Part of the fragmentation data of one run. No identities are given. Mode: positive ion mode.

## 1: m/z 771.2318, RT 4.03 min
# s (>25%)
317.064
# m (5-25%)
68.074 126.053 227.121 255.162 274.087 314.167 318.069 331.184
# w (<5%)
80.894 148.059 149.915 157.048 230.157 242.084 276.069 284.117 337.180 338.119 423.475 438.062 468.516 487.215 529.068 543.494 567.233 622.183 689.493

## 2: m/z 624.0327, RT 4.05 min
# s (>25%)
622.030
# m (5-25%)
477.990 540.006 558.016
# w (<5%)
331.952 393.969 413.974 455.986 475.994 541.010 624.038

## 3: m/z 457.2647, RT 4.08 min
# s (>25%)
201.123 229.117
# m (5-25%)
116.070 202.125 229.156 230.121 342.198
# w (<5%)
117.074 141.107 142.085 155.116 183.114 184.094 224.094 230.156 240.132 297.176

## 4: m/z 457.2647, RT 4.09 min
# s (>25%)
201.122 229.117
# m (5-25%)
116.070 202.126 229.153 230.120
# w (<5%)
133.069 155.118 215.141 297.183 331.211 342.203

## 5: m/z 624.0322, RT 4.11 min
# s (>25%)
622.029
# m (5-25%)
477.989 540.006 558.016
# w (<5%)
331.954 393.969 415.972 455.989 475.992 541.012 624.032

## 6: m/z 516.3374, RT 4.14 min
# s (>25%)
143.114 159.077 171.113 187.144 197.125 199.175 226.154 245.186 254.149 272.159 339.240 357.249 367.228 385.245
# m (5-25%)
131.079 144.121 169.132 170.134 211.143 215.139 227.141 239.173 244.159 255.151 273.164 313.225 341.097 499.337

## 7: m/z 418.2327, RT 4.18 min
# s (>25%)
293.148 294.156
# m (5-25%)
138.062 166.087 193.098 215.125 231.071 259.143 275.139 276.145 289.140 295.073 295.160 418.233
# w (<5%)
153.046 159.082 160.105 161.107 172.183 207.112 237.047 257.081 287.136 310.172 327.214 343.166 416.210 416.254

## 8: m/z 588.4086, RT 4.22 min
# s (>25%)
588.409
# m (5-25%)
120.080 199.105 200.139 211.112 226.076 227.098 243.129 244.126 245.094 357.179 358.193 439.782 464.052
# w (<5%)
136.074 137.079 158.094 181.061 200.184 218.109 251.013 320.190 328.009 339.231 371.052 375.704 398.454 551.195

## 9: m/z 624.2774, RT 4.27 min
# s (>25%)
622.029
# m (5-25%)
477.987 540.005 558.015
# w (<5%)
393.970 415.971 455.986 475.993

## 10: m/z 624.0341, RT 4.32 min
# s (>25%)
622.029
# m (5-25%)
477.988 540.004 558.014
# w (<5%)
393.969 413.974 415.970 455.986 475.991 541.005 624.031

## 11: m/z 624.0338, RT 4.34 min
# s (>25%)
622.029
# m (5-25%)
477.991 540.005
# w (<5%)
331.954 393.970 413.977 415.971 455.987 475.994 541.007 558.014 624.034

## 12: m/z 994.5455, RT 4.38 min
# s (>25%)
768.374 769.378
# m (5-25%)
126.055 186.076 197.116 197.155 205.094 227.171 228.177 229.166 233.125 271.170 274.092 292.170 341.163 406.060 461.380 574.278 575.276 589.620 636.806 671.320 671.393 719.619 734.414 770.377 803.312 994.541

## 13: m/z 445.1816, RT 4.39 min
# s (>25%)
202.083 445.180
# m (5-25%)
76.099 108.041 110.066 120.075 147.040 149.074 155.012 165.052 171.082 173.125 180.100 191.070 192.111 203.109 205.084 207.101 212.144 217.077 222.120 233.098 234.088 289.175 313.124 317.138 325.153 382.200

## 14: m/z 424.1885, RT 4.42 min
# s (>25%)
180.101
# m (5-25%)
124.075 181.103 303.171
# w (<5%)
96.081 120.079 138.090 167.069 179.091 210.056 304.172 346.103

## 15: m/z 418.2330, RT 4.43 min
# s (>25%)
249.157 294.156 338.134
# m (5-25%)
120.079 130.066 136.061 150.039 158.080 159.095 165.054 166.082 180.099 187.075 193.097 196.113 197.105 200.139 203.111 231.090 265.093 275.138 293.145 294.109 295.161 322.110 323.113 395.096 418.233

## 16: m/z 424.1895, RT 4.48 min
# s (>25%)
180.101
# m (5-25%)
124.075 181.103 303.170 304.171
# w (<5%)
120.081 138.090 299.103

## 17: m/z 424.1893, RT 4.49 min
# s (>25%)
180.101
# m (5-25%)
124.075 181.105 303.169
# w (<5%)
120.082 136.112 138.091

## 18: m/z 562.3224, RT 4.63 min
# s (>25%)
120.079 215.138
# m (5-25%)
99.080 162.042 171.113 183.106 183.145 189.091 199.181 201.124 211.133 216.139 227.079 234.114 280.176 281.035 328.110 331.116 353.069 359.243 362.201 363.209 366.163 389.141 443.236 482.237 483.154 486.691

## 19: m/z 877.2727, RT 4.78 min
# s (>25%)
423.107
# m (5-25%)
182.085 201.079 214.170 232.103 256.077 274.088 284.160 296.991 374.145 390.110 397.207 417.174 424.123 425.018 474.525 480.322 490.108 528.103 535.097 551.661 567.015 567.555 689.206 692.267 715.279 734.044 810.822

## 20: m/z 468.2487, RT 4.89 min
# s (>25%)
285.158 344.171
# m (5-25%)
166.088 271.143 284.156 286.158 343.165 345.176 346.174 468.250
# w (<5%)
121.091 124.991 156.076 165.084 180.103 197.122 211.123 225.142 245.168 248.099 270.135 283.142 286.211 318.191 331.213 336.651 347.077 466.230

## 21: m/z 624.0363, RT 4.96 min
# s (>25%)
622.029
# m (5-25%)
477.988 540.005 558.015
# w (<5%)
317.066 351.962 393.971 413.977 415.970 455.987 475.993 624.031

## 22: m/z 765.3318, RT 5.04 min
# s (>25%)
519.198 520.199 765.331
# m (5-25%)
114.986 166.034 189.100 199.108 249.165 271.084 332.180 338.068 343.163 345.103 363.127 483.687 501.183 510.109 513.096 518.247 521.207 559.665 622.231 625.246 635.693 640.243 642.262 643.265 644.286

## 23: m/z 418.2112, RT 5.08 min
# s (>25%)
294.135
# m (5-25%)
96.077 109.102 120.081 121.087 149.127 159.089 222.108 235.121 237.115 249.140 265.086 295.139 296.139 319.188 416.302
# w (<5%)
135.117 138.093 150.939 184.982 191.176 210.033 242.130 261.073 261.112 279.101 321.202 418.211

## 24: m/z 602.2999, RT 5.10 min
# s (>25%)
126.053 138.054 139.056 144.067 168.064 186.076 204.086 284.243 359.166
# m (5-25%)
100.105 109.031 110.067 133.099 142.086 145.069 149.130 173.095 187.145 201.121 204.115 241.194 244.163 268.095 283.239 317.032 328.102 383.285 446.658

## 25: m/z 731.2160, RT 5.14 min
# s (>25%)
204.085 423.106 424.108
# m (5-25%)
126.053 138.053 159.095 168.064 180.103 186.074 232.088 306.117 329.063 346.163 358.129 412.285 425.118 483.157 487.595 494.174 504.452 511.675
# w (<5%)
171.118 289.739 311.019 319.085 323.135 564.146 632.100

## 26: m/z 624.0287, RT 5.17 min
# s (>25%)
622.030
# m (5-25%)
477.991 540.005 558.015
# w (<5%)
331.950 393.971 413.977 415.971 455.988 475.994 541.008 624.032

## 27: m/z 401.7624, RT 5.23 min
# s (>25%)
110.070 166.060 223.155 229.153 234.121 251.149 252.155 364.231
# m (5-25%)
121.001 149.098 159.093 178.132 179.144 183.123 183.151 211.145 213.056 227.014 235.129 253.200 261.134 283.146 291.220 319.208 323.223 335.944 365.240 376.198

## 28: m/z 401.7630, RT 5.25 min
# s (>25%)
110.071 166.057 178.132 223.156 229.154 234.123 251.150 261.133 364.232 376.198
# m (5-25%)
138.063 144.107 158.093 166.084 183.151 211.144 212.147 225.166 233.143 252.155 262.135 273.151 280.149 331.206 332.158 346.223 365.236 377.204

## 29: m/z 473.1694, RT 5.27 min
# s (>25%)
336.122
# m (5-25%)
256.151 292.095 299.138 320.088 321.097 322.101 337.125 337.203 345.143 346.145
# w (<5%)
99.095 118.028 185.104 225.126 241.836 253.145 298.345 306.077 319.192 327.102 332.220 347.151 348.164 355.201 356.067 363.176 375.079

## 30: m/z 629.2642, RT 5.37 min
# s (>25%)
343.163 344.169 381.114 399.122 400.124 401.139 506.195 507.196 591.315 629.265
# m (5-25%)
164.116 287.140 341.108 342.130 345.162 367.154 377.142 382.116 402.132 462.199 467.239 505.185 508.206 509.950 524.197 592.326 593.251 593.325

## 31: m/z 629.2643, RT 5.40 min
# s (>25%)
343.168 344.170 399.122 506.197 507.198 591.318 592.314 629.261
# m (5-25%)
168.069 178.017 218.006 312.132 345.171 356.139 369.087 379.722 381.109 382.111 400.128 401.138 466.312 467.245 486.880 497.156 505.192 508.223 524.212 589.289

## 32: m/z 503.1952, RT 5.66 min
# s (>25%)
219.014 231.015 263.060 272.062 279.035 399.172 422.171 422.669 423.174
# m (5-25%)
97.030 98.973 127.040 133.102 149.138 152.020 158.996 182.032 191.039 194.996 201.004 237.023 261.029 303.036 327.139 360.156 423.678 453.207 503.194

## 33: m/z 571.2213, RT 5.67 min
# s (>25%)
148.075 194.080 195.086 257.128 269.129 432.186 450.198
# m (5-25%)
105.070 176.068 214.114 215.138 225.110 241.095 242.102 251.122 256.122 258.131 259.130 270.132 333.140 344.173 362.185 404.196 414.180 433.195 450.660 451.207 452.201

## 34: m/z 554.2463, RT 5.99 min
# s (>25%)
554.244
# m (5-25%)
98.103 149.057 159.098 177.053 180.100 183.065 201.164 209.115 213.014 223.110 229.175 248.118 274.022 276.959 292.092 297.125 321.097 332.115 334.141 336.119 347.185 355.093 404.192 452.140 452.183 469.235 537.239

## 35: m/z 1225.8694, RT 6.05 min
# s (>25%)
355.263 373.274
# m (5-25%)
356.266 374.277 391.283 817.583
# w (<5%)
337.253 357.269 375.279 392.286 799.571 818.586

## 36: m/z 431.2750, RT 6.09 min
# s (>25%)
162.111 431.274
# m (5-25%)
131.085 140.058 146.026 163.120 181.098 182.097 228.107 252.031 270.108 271.112 278.127 293.209 299.129 314.137 318.150 343.158 344.168 350.214 355.270 356.265 372.144 397.249 411.982 414.215 429.230 429.258

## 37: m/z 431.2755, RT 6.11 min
# s (>25%)
162.112 431.275
# m (5-25%)
100.021 103.039 105.067 116.069 133.062 144.046 145.102 151.109 155.082 166.088 187.080 209.132 213.167 228.104 244.134 254.117 270.115 288.128 293.207 300.126 309.129 309.252 343.160 372.146 396.223 414.226

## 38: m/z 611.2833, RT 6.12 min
# s (>25%)
180.102 303.168 304.172 311.133 312.138 323.139 355.258 370.187 371.198 399.222 428.190 443.211 487.203 488.210 530.076 611.281
# m (5-25%)
182.083 279.154 287.128 289.142 336.115 346.187 384.206 388.204 429.196 466.230 486.194 489.198

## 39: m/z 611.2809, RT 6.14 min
# s (>25%)
303.172 355.260 487.204 611.281
# m (5-25%)
126.054 136.076 166.089 180.101 244.170 263.153 275.119 278.143 279.147 280.150 284.085 323.140 325.145 346.186 356.272 370.190 399.227 409.155 428.199 431.280 443.215 465.223 486.292 589.301

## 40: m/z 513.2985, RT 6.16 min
# s (>25%)
119.084 513.298
# m (5-25%)
126.019 130.086 132.085 133.102 137.129 144.103 148.095 163.146 183.064 185.128 189.162 199.147 201.162 203.178 209.133 227.141 231.175 242.134 243.148 265.189 274.108 333.206 337.253 355.263 426.267 462.266

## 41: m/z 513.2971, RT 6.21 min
# s (>25%)
130.086 144.102 145.102 164.070 180.105 183.065 333.206 337.251 352.147 462.267 513.298
# m (5-25%)
126.020 131.085 132.009 151.115 161.128 162.111 191.071 193.115 199.143 204.121 213.161 247.990 274.113 282.177 319.250 333.130 378.264

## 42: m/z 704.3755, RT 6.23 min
# s (>25%)
343.164 591.316 592.318
# m (5-25%)
344.167 466.235 467.237 593.320
# w (<5%)
110.073 180.100 206.079 210.246 229.118 302.155 303.173 345.177 355.258 373.234 443.856 449.258 455.182 465.241 468.243 573.300 585.250 589.303 590.299 592.427 668.348

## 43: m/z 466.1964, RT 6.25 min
# s (>25%)
145.099 285.123 304.118 319.136 343.125 406.179 466.198
# m (5-25%)
126.020 133.087 158.079 161.131 203.173 211.146 227.178 267.116 271.106 284.118 297.123 329.117 333.150 344.166 376.136 390.153 393.167 407.175 412.285 448.187 451.169

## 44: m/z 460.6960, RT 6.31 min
# s (>25%)
336.123 337.124
# m (5-25%)
138.089 145.101 151.046 157.099 161.144 166.092 235.141 278.083 292.096 299.138 300.162 306.074 320.089 321.100 322.104 331.164 344.175 345.177 360.210 390.176 391.191 402.187 403.183 404.194 405.206 445.202

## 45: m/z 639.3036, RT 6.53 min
# s (>25%)
164.107 209.130 289.155 299.138 301.156 336.125 414.172 429.169 431.181 432.188
# m (5-25%)
192.106 260.130 273.122 288.147 302.158 303.139 303.176 317.145 328.139 331.171 371.162 395.155 401.173 413.164 430.171 498.224 504.265 516.234

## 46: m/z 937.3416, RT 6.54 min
# s (>25%)
299.141 475.175 476.177
# m (5-25%)
300.144 414.303
# w (<5%)
287.141 301.147 336.125 457.163 458.169 477.179 585.274 761.315

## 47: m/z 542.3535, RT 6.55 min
# s (>25%)
162.114 443.192
# m (5-25%)
103.039 119.083 163.117 255.213 283.243 299.137 335.240 337.159 345.106 351.299 353.245 354.254 379.170 401.287 425.177 429.264 442.168 444.195 445.185 447.270 461.198 481.203 481.254 482.204 488.322 542.350

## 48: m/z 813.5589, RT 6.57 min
# s (>25%)
335.239 353.251 371.260 389.272
# m (5-25%)
245.156 253.159 271.172 317.228 336.242 354.253 355.261 372.265 390.276
# w (<5%)
235.151 246.156 272.174 285.187 297.187 311.200 318.231 337.245 373.271 407.281

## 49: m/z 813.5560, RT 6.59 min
# s (>25%)
335.238 353.249 354.252 371.260 389.270
# m (5-25%)
245.154 271.170 317.227 336.241 355.260 372.263 390.275 407.280
# w (<5%)
227.145 243.139 246.158 253.159 272.174 297.186 307.244 311.202 318.232 373.272 408.283

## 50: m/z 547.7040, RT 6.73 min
# s (>25%)
336.121 337.125
# m (5-25%)
159.092 216.156 226.084 279.108 291.068 292.099 297.123 298.125 299.135 311.132 319.945 320.095 321.092 322.107 338.273 339.132 411.261 413.162 428.242 436.654 446.228 449.145 481.243 523.228 524.236 525.247

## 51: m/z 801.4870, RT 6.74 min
# s (>25%)
183.150 216.095 229.153 250.116 336.120 363.201 460.250 573.331 801.477
# m (5-25%)
169.138 199.112 202.079 230.153 252.137 255.216 289.156 329.187 383.091 399.157 403.210 439.281 444.716 459.858 461.258 489.291 529.654 612.298 638.348

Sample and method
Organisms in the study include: Homo sapiens, Rattus norvegicus
MS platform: maXis
Preparation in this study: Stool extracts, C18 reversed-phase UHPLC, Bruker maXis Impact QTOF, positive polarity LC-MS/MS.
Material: stool
Method: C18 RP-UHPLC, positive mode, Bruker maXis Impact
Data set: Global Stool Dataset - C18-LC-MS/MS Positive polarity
